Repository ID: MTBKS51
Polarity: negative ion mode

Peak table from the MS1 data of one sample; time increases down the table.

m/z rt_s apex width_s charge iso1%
178.975 594 1.0e1 8 - -
159.874 594 8.5e0 7 - -
103.925 594 7.3e0 3 - -
145.933 594 1.1e1 4 - -
265.142 594 5.1e0 3 - -
154.893 594 4.1e0 4 - -
182.855 595 9.1e0 4 - -
533.680 595 5.1e0 4 - -
429.799 595 2.0e0 4 - -
160.840 595 2.9e1 14 - -
134.891 595 1.8e1 4 - -
146.938 595 1.5e1 9 - -
177.848 595 1.1e1 4 - -
151.873 595 6.2e0 3 - -
209.835 595 5.1e0 4 - -
118.990 596 8.7e0 6 - -
141.871 596 1.3e1 6 - -
179.838 596 1.1e1 6 - -
205.836 596 1.0e1 3 - -
206.974 597 1.9e1 5 - -
114.933 597 1.2e1 5 - -
123.901 597 6.4e0 6 - -
162.843 598 2.7e1 5 - -
146.932 598 1.1e1 8 - -
339.193 598 1.6e1 5 - -
153.865 599 6.1e0 4 - -
174.871 599 1.2e1 4 - -
138.878 599 4.1e0 5 - -
206.963 600 1.3e1 2 - -
141.867 600 1.3e1 8 - -
205.845 600 6.6e0 3 - -
191.843 600 2.0e0 4 - -
127.870 600 3.2e1 36 - -
122.895 600 9.1e0 8 - -
134.987 601 1.0e1 9 - -
101.944 601 8.6e0 3 - -
118.925 601 8.1e0 5 - -
170.834 601 2.1e1 7 - -
199.802 601 1.7e1 4 - -
485.276 601 9.1e0 3 - -
